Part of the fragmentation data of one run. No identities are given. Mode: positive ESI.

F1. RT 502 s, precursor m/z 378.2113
99.0599/0.11
111.0872/0.05
113.1116/0.06
115.0483/0.07
123.1248/0.05
137.1637/0.02
141.1614/0.03
157.0945/0.07
159.1970/0.03
195.1140/0.04
196.2188/0.02
231.1035/0.03
248.1101/0.06
290.2082/0.02
318.2061/0.06
319.2033/1.00
320.2404/0.05
342.2361/0.03
343.2555/0.04
360.2616/0.17
361.2478/0.13

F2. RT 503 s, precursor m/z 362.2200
97.1095/0.17
99.0988/0.13
111.0974/0.10
113.0819/0.11
115.0735/0.09
121.1152/0.04
123.1201/0.08
139.0668/0.05
141.1416/0.04
157.1108/0.14
181.1228/0.06
232.2522/0.05
288.1060/0.04
299.0667/0.04
302.2127/0.07
303.1980/0.48
317.1754/0.04
327.2444/0.06
334.3748/0.05
343.2489/0.07
344.2756/0.36
345.1434/1.00

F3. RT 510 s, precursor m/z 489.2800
237.2207/0.07
265.0686/0.06
269.2005/0.06
283.1749/0.05
317.3622/0.05
359.2548/0.17
375.2913/0.05
401.2509/0.13
407.2331/0.07
429.2017/0.26
431.1715/0.12
433.2778/0.07
443.3216/0.09
445.4023/0.08
453.3267/0.12
454.2414/0.09
457.3656/0.09
470.3346/0.09
471.3367/1.00
472.1988/0.35
480.2751/0.07
480.9125/0.28

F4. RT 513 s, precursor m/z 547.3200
347.1519/0.02
357.3336/0.02
415.3320/0.08
417.2809/0.09
433.2996/0.25
447.4240/0.04
449.1510/0.02
459.3170/0.04
473.2878/0.04
475.2086/0.03
483.7392/0.03
485.4585/0.04
487.3034/0.17
488.3854/0.07
489.4285/0.06
501.2595/0.03
503.3688/0.04
511.4444/0.10
512.3528/0.05
528.4446/0.10
529.4272/1.00
530.4725/0.18

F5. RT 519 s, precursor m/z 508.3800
104.1070/0.37
112.8819/0.07
115.1192/0.06
123.1120/0.10
157.1412/0.09
248.2589/0.06
322.2670/0.06
377.3812/0.06
378.2878/0.12
420.3637/0.11
446.4014/0.06
447.3201/0.13
448.4323/0.18
449.3468/0.10
450.3393/0.09
462.2904/0.06
463.2116/0.06
472.3978/0.15
473.2668/0.10
489.3940/0.28
490.3873/1.00
491.2965/0.61

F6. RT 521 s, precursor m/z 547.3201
95.0852/0.03
104.1067/0.02
109.1010/0.03
119.0855/0.02
121.1003/0.02
123.0799/0.02
123.1161/0.03
133.0851/0.04
146.9815/1.00
147.9852/0.04
165.0915/0.02
184.0728/0.02
255.1191/0.02
291.2328/0.02
341.3042/0.38
342.3076/0.24
397.3108/0.02
433.3295/0.06
487.2777/0.52
488.2821/0.37
528.5100/0.02
529.4193/0.04

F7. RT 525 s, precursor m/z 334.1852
97.1219/0.36
101.0305/0.25
109.0329/0.20
111.0818/0.18
113.1262/0.26
115.0665/0.17
122.8851/0.10
131.1383/0.08
141.0900/0.09
149.0799/0.14
157.0707/0.18
169.1442/0.26
171.1636/0.34
204.2308/0.14
215.1449/0.23
243.1358/0.11
274.0738/0.19
276.1805/0.09
298.2814/0.11
299.1268/0.23
316.2455/0.85
317.1278/1.00

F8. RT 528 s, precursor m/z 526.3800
104.1065/0.04
184.0730/1.00
185.0766/0.39
186.0773/0.28
199.1323/0.02
283.2621/0.04
470.1189/0.02
508.3660/0.06
526.3768/0.09

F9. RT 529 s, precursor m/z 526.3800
184.1221/0.77
185.0771/0.32
186.0601/0.19
506.5293/0.04
507.5298/0.28
508.4595/1.00
509.4431/0.10

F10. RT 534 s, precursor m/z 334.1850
97.0595/0.26
99.1329/0.20
101.0867/0.27
113.0572/0.29
115.1453/0.18
123.1202/0.10
125.1530/0.09
141.1300/0.12
149.0859/0.07
157.1388/0.15
167.1429/0.15
169.1479/0.20
171.1258/0.25
204.1751/0.10
215.0517/0.10
257.0814/0.05
272.1779/0.06
274.2712/0.16
276.2911/0.08
299.2933/0.13
316.2719/0.88
317.1396/1.00

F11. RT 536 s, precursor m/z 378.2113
85.1055/0.11
97.0477/0.33
99.1265/0.57
101.0403/0.21
111.1247/0.30
113.1307/0.32
115.0743/0.44
117.0954/0.09
123.1465/0.21
131.1068/0.12
137.1488/0.11
141.1066/0.37
157.0364/0.37
195.1311/0.09
196.1613/0.11
248.1949/0.32
290.3236/0.12
318.2054/0.26
320.3986/0.09
343.1792/0.22
360.3162/1.00
361.1833/0.77

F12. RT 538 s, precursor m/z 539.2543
131.0690/0.06
141.0798/0.02
159.0550/0.43
174.9876/0.18
231.0328/0.30
253.0930/0.20
287.1490/0.03
295.1004/0.02
409.1987/0.04
451.3572/0.03
465.2631/0.02
479.1829/0.06
481.3109/0.04
483.1990/1.00
520.4397/0.04
521.4130/0.17
522.3396/0.05
529.9457/0.03

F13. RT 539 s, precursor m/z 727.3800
237.1338/0.21
253.1372/0.23
367.2107/0.31
411.2030/0.25
425.3239/0.24
439.3495/0.21
453.3552/0.21
481.2818/0.27
483.3516/0.19
539.4158/0.26
553.1741/0.24
597.3865/0.89
613.4112/0.23
639.4764/0.29
653.4594/0.23
667.5430/0.52
668.5677/0.23
669.4803/1.00
691.3216/0.26
709.4106/0.86
710.2854/0.30
718.5606/0.24

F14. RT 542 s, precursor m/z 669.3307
123.0414/0.05
137.0569/0.04
181.0256/0.17
181.0833/0.04
189.0312/0.03
195.0413/0.14
195.0991/0.02
227.0473/0.03
237.1092/0.04
245.0930/0.07
283.1091/0.09
283.2621/0.03
311.2935/0.04
313.1191/0.27
339.1731/0.04
353.1870/0.03
369.1815/0.98
383.1975/0.03
501.1402/0.04
557.2050/0.58
613.2673/1.00
669.3259/0.43

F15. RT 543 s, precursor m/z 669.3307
311.2941/0.02
367.1437/0.02
369.1885/0.08
539.2881/0.04
557.2455/0.06
581.3401/0.02
609.4199/0.03
611.4848/0.04
613.3180/1.00
651.3319/0.07
652.3992/0.03

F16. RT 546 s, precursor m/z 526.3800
104.1066/0.37
105.1098/0.12
184.0730/1.00
185.0766/0.34
186.0773/0.19
507.3630/0.06
508.3658/0.10
526.3762/0.20

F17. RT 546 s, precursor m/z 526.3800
184.1696/0.25
185.1209/0.07
507.4773/1.00
508.3085/0.28

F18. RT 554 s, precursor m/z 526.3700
104.1066/0.45
105.1098/0.12
184.0730/1.00
185.0767/0.35
186.0773/0.27
343.3105/0.03
508.3658/0.11
526.3762/0.32

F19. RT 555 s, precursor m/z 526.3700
184.0867/0.23
185.1015/0.09
186.0891/0.05
506.4882/0.05
507.4473/0.45
508.4069/1.00
509.1023/0.03

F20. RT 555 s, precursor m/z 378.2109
97.0967/0.30
99.0456/0.43
100.9997/0.17
111.0828/0.15
113.1181/0.16
115.0432/0.49
123.0493/0.19
131.0292/0.09
137.1728/0.08
141.1317/0.27
142.1405/0.11
157.0492/0.32
159.0779/0.09
195.2263/0.08
248.1769/0.37
287.1504/0.11
290.2452/0.09
318.2027/0.15
319.2018/0.12
343.2148/0.20
360.2317/1.00
361.2444/0.72

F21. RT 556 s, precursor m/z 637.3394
165.0307/0.13
229.0984/0.02
239.0827/0.02
241.0618/0.07
297.1245/0.11
353.1869/0.97
525.1487/0.02
525.2186/0.24
581.2802/0.97
637.3403/1.00

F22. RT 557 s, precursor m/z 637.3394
353.2447/0.10
525.2701/0.04
581.3165/1.00
581.9584/0.03

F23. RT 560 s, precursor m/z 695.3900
97.0646/0.02
123.0410/0.03
184.0723/0.03
223.0923/0.02
353.1863/0.04
581.2787/0.12
637.3392/1.00
695.3937/0.64

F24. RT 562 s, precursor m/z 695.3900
565.3638/0.03
635.4370/0.04
637.3333/1.00
677.4814/0.04
695.3973/0.21

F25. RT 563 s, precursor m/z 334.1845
97.0778/0.39
99.0539/0.15
101.0931/0.32
109.0152/0.22
113.0711/0.23
115.1540/0.16
123.1569/0.11
149.1507/0.24
155.1587/0.11
157.1036/0.18
167.1226/0.09
169.0568/0.37
171.1020/0.28
203.1804/0.09
215.1849/0.22
229.2266/0.09
267.1642/0.09
274.1772/0.14
298.2484/0.09
299.2245/0.22
316.1708/0.73
317.1616/1.00

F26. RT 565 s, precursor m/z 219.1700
107.0988/0.08
111.1407/0.04
121.1429/0.03
123.0789/0.12
125.1091/0.02
133.1342/0.03
137.0965/0.03
149.1874/0.10
159.0945/0.32
161.1525/0.25
173.1726/0.23
175.2075/0.08
177.1481/0.48
178.0602/0.05
191.2325/0.36
201.1379/0.97
202.1004/0.07
219.1680/1.00

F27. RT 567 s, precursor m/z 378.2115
97.0507/0.45
98.9996/0.56
101.1026/0.23
111.0370/0.31
112.9330/0.38
115.1382/0.50
123.1214/0.32
137.1780/0.19
139.1350/0.12
141.1293/0.19
157.0100/0.50
159.1362/0.12
171.1504/0.18
247.2256/0.10
248.1862/0.39
301.1531/0.13
318.2592/0.19
342.3098/0.12
343.1800/0.15
359.1487/0.14
360.2387/1.00
361.1445/0.67

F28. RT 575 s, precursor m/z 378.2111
95.0683/0.18
97.1156/0.53
99.0608/0.86
101.1322/0.32
109.1315/0.12
113.0689/0.45
115.0968/0.70
141.1837/0.19
155.2010/0.24
157.0887/0.52
159.1980/0.15
171.1726/0.18
177.1676/0.10
231.2092/0.23
248.1830/0.41
290.1521/0.10
318.1028/0.15
320.2220/0.16
342.3875/0.10
343.1996/0.31
360.2420/1.00
361.2278/0.93

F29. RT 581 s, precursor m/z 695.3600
267.1407/0.19
377.2966/0.19
413.2125/0.21
421.3582/0.19
451.3375/0.41
493.3876/0.19
507.3698/0.22
535.4095/0.19
549.3826/0.21
563.3290/0.22
565.3608/0.69
588.0684/0.19
591.4945/0.25
619.4015/0.25
621.4392/0.20
635.3965/0.63
637.5138/0.47
649.5225/0.19
651.6053/0.27
659.5640/0.24
677.3621/1.00
678.3762/0.35

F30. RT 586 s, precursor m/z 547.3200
303.3454/0.05
309.3342/0.09
359.2491/0.05
361.3240/0.06
417.3365/0.21
419.3387/0.05
433.3477/0.09
447.2256/0.06
459.4971/0.09
471.4349/0.05
473.3482/0.07
485.4004/0.07
487.3605/0.40
488.4725/0.07
489.4196/0.15
501.4198/0.07
503.3234/0.09
511.4688/0.14
512.4854/0.07
528.6050/0.27
529.4718/1.00
530.3569/0.30

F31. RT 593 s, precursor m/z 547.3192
309.3091/0.08
341.2658/0.05
357.2922/0.05
403.3563/0.05
417.3429/0.31
433.3106/0.06
447.2348/0.08
459.3290/0.12
471.4438/0.06
473.2192/0.07
485.4645/0.09
486.7943/0.09
487.4582/0.29
488.3541/0.11
489.4012/0.16
501.3776/0.06
503.4540/0.08
511.5616/0.18
512.4700/0.09
528.5812/0.31
529.4316/1.00
530.3408/0.49

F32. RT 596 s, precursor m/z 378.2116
95.1080/0.16
97.0555/0.33
99.0915/0.56
111.1519/0.22
113.1377/0.27
115.1551/0.35
123.1271/0.25
125.1372/0.13
137.1801/0.10
141.0527/0.24
142.1598/0.09
157.1062/0.41
169.1888/0.13
248.2247/0.36
290.1804/0.12
318.2439/0.16
320.3729/0.13
332.2388/0.09
342.2734/0.15
343.2650/0.14
360.2487/1.00
361.2478/0.57

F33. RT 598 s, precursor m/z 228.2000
95.1095/0.02
97.0999/0.03
109.1437/0.04
151.1702/0.04
168.0959/0.03
169.0864/0.02
170.0975/0.10
175.1444/0.38
182.1924/0.02
193.0712/0.92
210.1427/0.29
211.1532/1.00

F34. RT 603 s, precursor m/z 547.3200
267.1915/0.05
269.0745/0.05
357.1787/0.06
377.3853/0.05
415.3325/0.05
417.1734/0.25
445.3009/0.05
447.3915/0.09
459.3310/0.12
470.2805/0.06
485.4000/0.06
487.3168/0.26
488.4083/0.06
489.2445/0.14
501.4877/0.08
503.1470/0.07
511.4550/0.12
512.3184/0.12
528.4660/0.30
529.4434/1.00
530.3491/0.45
538.9215/0.08

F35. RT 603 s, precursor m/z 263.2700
95.0852/0.03
104.9920/0.11
109.1008/0.04
121.1008/0.03
123.0802/0.04
123.1167/0.04
132.1381/1.00
135.1167/0.03
137.0958/0.04
147.1167/0.03
161.1326/0.02
163.1479/0.02
175.1116/0.03
203.1062/0.04
205.0840/0.03
217.1214/0.03
217.1582/0.04
227.1426/0.02
245.1168/0.05
245.1528/0.09
245.1893/0.04
245.2260/0.12

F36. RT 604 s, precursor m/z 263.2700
132.1066/1.00
146.1684/0.03
203.2057/0.03
205.1658/0.03
217.2072/0.04
221.0974/0.02
227.1778/0.03
245.2292/0.38

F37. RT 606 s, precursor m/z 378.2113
95.1110/0.10
97.0803/0.29
99.0540/0.40
101.1161/0.12
109.1311/0.09
111.1238/0.15
113.1342/0.29
115.0295/0.35
123.0490/0.40
125.1212/0.17
137.1444/0.13
141.1663/0.23
155.1656/0.12
157.1094/0.37
171.1439/0.10
231.1599/0.12
248.2108/0.29
318.2271/0.17
343.2362/0.25
359.3766/0.16
360.3252/1.00
361.2284/0.74

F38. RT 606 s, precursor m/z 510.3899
104.0930/0.38
184.1590/0.08
309.3442/0.03
310.3131/0.02
364.2688/0.02
379.1682/0.03
380.2263/0.04
392.3232/0.03
422.2536/0.03
433.3914/0.04
447.2926/0.04
450.2634/0.07
451.2821/0.09
452.2773/0.05
464.3309/0.04
466.3097/0.03
474.4292/0.05
475.3615/0.03
491.5938/0.08
492.4432/0.36
493.4298/1.00
501.7140/0.02

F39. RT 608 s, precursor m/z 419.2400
123.1479/0.06
127.1630/0.06
149.0962/0.05
193.1971/0.06
195.1766/0.04
261.1839/0.04
275.0194/0.10
293.1852/0.07
307.3402/0.05
319.1961/0.08
321.2730/0.08
331.3079/0.10
345.2939/0.06
359.2246/0.19
361.1930/0.11
363.2819/0.17
373.2461/0.09
375.3612/0.06
383.2672/0.13
384.2127/0.06
401.2592/1.00
402.2306/0.27

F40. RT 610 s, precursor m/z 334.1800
97.0983/0.45
99.1078/0.22
101.0500/0.26
109.1497/0.13
111.0897/0.14
113.0324/0.22
115.1493/0.27
123.1517/0.14
141.1348/0.12
149.1043/0.13
157.1305/0.25
167.1082/0.10
169.0701/0.25
171.1431/0.39
187.1493/0.10
204.1841/0.16
215.1831/0.23
247.2442/0.10
274.2079/0.16
299.1570/0.20
316.2408/0.77
317.1886/1.00

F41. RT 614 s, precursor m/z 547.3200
309.1998/0.04
343.3326/0.04
357.3033/0.05
361.3698/0.07
417.2944/0.12
433.2473/0.07
459.2933/0.10
471.3771/0.05
486.7105/0.05
487.3887/0.18
488.4995/0.06
489.4169/0.10
501.5418/0.05
503.3023/0.07
510.9568/0.06
511.5954/0.05
512.2786/0.08
515.3666/0.04
528.5107/0.23
529.4640/1.00
530.5091/0.30
538.6960/0.08

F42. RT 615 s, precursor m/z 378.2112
85.1056/0.11
97.1123/0.36
99.1113/0.79
101.1105/0.25
111.0941/0.25
115.0419/0.34
123.1413/0.14
141.0889/0.17
142.1007/0.19
157.1088/0.47
193.1606/0.10
231.2254/0.10
248.1843/0.37
274.1508/0.17
295.1643/0.09
311.1422/0.12
318.1749/0.19
342.2704/0.10
343.2299/0.26
359.2176/0.11
360.3057/1.00
361.2630/0.77

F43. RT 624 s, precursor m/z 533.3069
255.2581/0.05
329.1916/0.06
343.2809/0.05
345.2553/0.05
403.2185/0.15
417.3815/0.05
445.4150/0.10
457.3179/0.06
459.3160/0.06
471.3610/0.05
473.2118/0.18
475.3292/0.13
487.4185/0.06
489.3824/0.06
497.3298/0.32
498.2955/0.06
501.2701/0.05
514.7885/0.15
515.4368/1.00
516.3903/0.25
521.7628/0.05
524.7906/0.33

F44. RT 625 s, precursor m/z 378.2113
93.1091/0.11
95.1159/0.25
99.1214/0.63
101.0754/0.30
111.1431/0.26
113.1192/0.56
115.0895/0.53
121.1395/0.15
123.0905/0.31
137.1136/0.14
141.1588/0.39
155.1223/0.11
157.0545/0.45
165.1496/0.14
195.1979/0.11
248.1649/0.36
274.2207/0.12
318.2360/0.31
342.1421/0.16
343.1168/0.23
360.2126/0.88
361.1772/1.00

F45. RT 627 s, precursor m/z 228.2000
97.1355/0.02
151.1608/0.02
169.1485/0.02
170.1916/0.04
175.1449/0.41
193.1690/0.85
210.1873/0.17
211.1501/1.00

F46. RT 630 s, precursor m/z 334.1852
97.1323/0.30
99.0054/0.22
101.1383/0.31
109.0758/0.14
111.0813/0.13
115.1377/0.22
123.0231/0.08
131.0828/0.09
141.1206/0.10
149.0542/0.16
157.0186/0.17
167.1354/0.10
169.0803/0.20
171.0831/0.29
204.1493/0.11
215.1634/0.11
267.2905/0.09
274.1931/0.12
298.1873/0.10
299.2000/0.19
316.2507/0.62
317.1886/1.00

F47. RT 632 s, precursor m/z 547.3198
123.0327/0.04
267.1700/0.04
285.2668/0.04
347.1665/0.04
363.3296/0.04
417.2898/0.17
431.3491/0.05
443.3212/0.05
447.3838/0.05
459.2127/0.09
471.4169/0.04
473.4070/0.05
487.3598/0.17
489.3434/0.13
501.4368/0.09
503.2997/0.08
511.2821/0.12
512.3594/0.13
528.5760/0.31
529.4485/1.00
530.3591/0.37
538.7162/0.08

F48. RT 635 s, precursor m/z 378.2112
97.0332/0.50
99.0715/0.63
101.1193/0.29
111.0968/0.25
113.0486/0.34
115.0723/0.54
123.1468/0.28
137.1476/0.25
141.1109/0.50
151.0159/0.14
157.0314/0.38
179.0487/0.14
195.1290/0.14
248.1011/0.45
318.1760/0.25
320.2377/0.16
332.3297/0.14
342.2583/0.19
343.2990/0.34
359.2653/0.15
360.2401/1.00
361.1977/0.94

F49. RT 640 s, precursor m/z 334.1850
95.1109/0.08
99.0734/0.13
101.1329/0.18
113.1475/0.14
115.1306/0.11
123.1226/0.15
149.1108/0.11
157.1255/0.14
167.1119/0.12
169.1929/0.17
171.0640/0.23
204.1907/0.08
215.2191/0.10
272.2022/0.06
274.2126/0.07
276.1135/0.07
298.3305/0.08
299.2312/0.15
306.1924/0.05
315.6706/0.12
316.2965/0.65
317.2303/1.00

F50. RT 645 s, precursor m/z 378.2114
95.1241/0.14
97.0780/0.25
101.1067/0.18
111.1360/0.25
113.1405/0.23
115.0681/0.42
123.1013/0.35
125.1114/0.09
139.1333/0.13
141.0666/0.23
142.0906/0.13
155.0654/0.14
157.1604/0.21
193.1885/0.08
248.1729/0.27
318.3228/0.15
320.2823/0.08
334.2923/0.08
342.2812/0.10
343.1325/0.17
360.1545/1.00
361.2317/0.62

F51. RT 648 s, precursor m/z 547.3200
285.1106/0.04
343.2062/0.04
359.2099/0.06
391.4273/0.05
417.2147/0.18
431.3500/0.04
447.3071/0.05
459.3005/0.08
471.3955/0.05
473.2950/0.04
485.4471/0.06
487.3050/0.18
488.8095/0.04
489.4488/0.07
501.4096/0.07
503.4334/0.07
511.6124/0.09
512.3935/0.06
528.5202/0.25
529.4665/1.00
530.3943/0.35
538.4832/0.07

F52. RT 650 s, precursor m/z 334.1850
97.1017/0.24
99.0950/0.14
101.1261/0.21
109.0736/0.18
111.0620/0.07
113.0854/0.22
123.0953/0.11
141.0118/0.06
143.0794/0.06
155.1562/0.06
157.1560/0.15
166.9695/0.14
169.0934/0.22
171.1484/0.25
204.1888/0.06
205.0887/0.06
215.1132/0.09
274.1592/0.13
276.2505/0.06
299.2102/0.19
316.2258/0.70
317.1523/1.00

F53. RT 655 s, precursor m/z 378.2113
95.0946/0.07
97.0019/0.19
99.0292/0.21
101.0716/0.12
111.0931/0.15
113.0174/0.13
115.1350/0.22
123.1197/0.09
141.1411/0.10
155.1004/0.06
157.0995/0.15
231.0106/0.06
248.1376/0.22
315.2620/0.05
318.1621/0.14
320.2460/0.05
342.2566/0.07
343.2705/0.06
359.3842/0.07
360.2496/0.52
361.1957/0.32
378.2085/1.00

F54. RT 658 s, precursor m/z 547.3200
303.3116/0.04
305.1981/0.04
341.1662/0.04
347.3073/0.03
403.3803/0.04
405.4380/0.04
417.3095/0.21
435.3106/0.04
459.2889/0.07
470.3818/0.04
471.4213/0.04
485.4263/0.05
487.2847/0.15
489.4446/0.18
501.5228/0.06
503.3852/0.05
511.4348/0.08
512.3957/0.08
515.4733/0.06
528.5765/0.27
529.4954/1.00
530.3964/0.31

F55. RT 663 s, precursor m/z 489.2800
123.1458/0.06
221.1216/0.08
301.2130/0.05
317.1916/0.06
359.2744/0.12
363.4219/0.06
377.0764/0.17
401.1419/0.16
429.2255/0.17
431.3367/0.11
433.2323/0.14
443.3398/0.06
444.4378/0.06
445.3650/0.06
447.3377/0.06
453.3866/0.08
454.3097/0.13
470.5193/0.18
471.3871/1.00
472.2304/0.51
480.7112/0.43
483.1869/0.08

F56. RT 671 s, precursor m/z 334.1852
99.1208/0.21
101.1175/0.23
109.1499/0.14
111.1200/0.09
113.1549/0.17
115.0806/0.19
131.1440/0.08
138.9708/0.07
149.0381/0.11
157.1882/0.23
167.2177/0.08
169.0790/0.18
171.1561/0.21
203.1602/0.07
243.0346/0.07
274.2231/0.14
275.2084/0.07
299.2747/0.17
306.2604/0.07
316.2336/0.60
317.1996/1.00
325.7956/0.08

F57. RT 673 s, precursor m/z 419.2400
127.1025/0.10
133.1017/0.07
195.2070/0.14
261.2006/0.07
275.1414/0.14
279.1750/0.06
289.1610/0.10
293.2207/0.07
305.1904/0.07
313.2950/0.07
319.3212/0.06
331.3147/0.07
359.1412/0.27
361.2068/0.09
363.1898/0.21
375.2873/0.10
377.4411/0.08
383.3540/0.15
384.2613/0.09
400.3705/0.09
401.2972/1.00
402.1884/0.47

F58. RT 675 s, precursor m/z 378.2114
95.1245/0.08
99.0278/0.73
101.0540/0.23
112.9928/0.35
115.0549/0.42
123.1153/0.29
137.1265/0.13
141.1041/0.26
142.1406/0.20
157.1396/0.38
159.0812/0.09
169.0750/0.11
171.1202/0.15
197.2004/0.09
231.2256/0.12
248.1683/0.32
318.2212/0.26
336.3437/0.07
341.3009/0.07
343.3616/0.12
360.2932/1.00
361.2865/0.76

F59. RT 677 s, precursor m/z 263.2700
95.0853/0.03
104.9920/0.12
109.0643/0.02
109.1010/0.04
121.1009/0.03
123.0802/0.04
123.1164/0.03
132.1381/1.00
135.1169/0.02
137.0958/0.05
146.1537/0.02
175.1110/0.03
203.1064/0.04
205.0852/0.02
205.1217/0.02
217.1217/0.03
217.1585/0.04
227.1429/0.02
245.1168/0.04
245.1527/0.09
245.1892/0.03
245.2260/0.05

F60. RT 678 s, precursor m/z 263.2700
132.1257/1.00
146.1438/0.02
203.1991/0.04
205.2383/0.03
221.1724/0.02
227.1619/0.03
235.2001/0.02
245.1751/0.27

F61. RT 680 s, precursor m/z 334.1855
97.0451/0.25
99.1328/0.12
109.1266/0.21
112.9685/0.13
115.1288/0.16
123.1616/0.12
131.1241/0.11
139.0755/0.11
141.1122/0.15
149.0848/0.25
157.1998/0.24
167.1866/0.16
169.1247/0.38
171.1816/0.39
215.1044/0.24
257.2528/0.09
271.1154/0.07
274.2795/0.11
288.2320/0.09
299.1754/0.31
316.2094/0.71
317.2222/1.00

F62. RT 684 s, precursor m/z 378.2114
95.0809/0.05
97.0429/0.14
99.1311/0.21
101.0798/0.07
111.0256/0.12
113.0426/0.10
115.0180/0.24
137.1281/0.04
141.0508/0.09
142.1188/0.06
155.1885/0.04
157.0482/0.21
171.1542/0.05
231.1787/0.05
248.2030/0.08
290.2083/0.05
318.2750/0.12
342.3282/0.04
343.1326/0.08
360.1255/0.51
361.2108/0.29
378.2128/1.00

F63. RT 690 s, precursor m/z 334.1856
95.1260/0.15
97.0845/0.34
99.1017/0.19
101.0391/0.33
111.1138/0.17
113.0687/0.35
115.1272/0.22
123.1233/0.12
149.1034/0.29
157.1387/0.23
167.1957/0.16
169.1013/0.22
171.1735/0.37
183.1566/0.11
204.2283/0.13
215.1362/0.14
222.1031/0.10
274.2513/0.18
299.1713/0.29
306.2961/0.09
316.3640/0.80
317.1754/1.00

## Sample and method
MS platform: LTQ Velos ETD
Sample: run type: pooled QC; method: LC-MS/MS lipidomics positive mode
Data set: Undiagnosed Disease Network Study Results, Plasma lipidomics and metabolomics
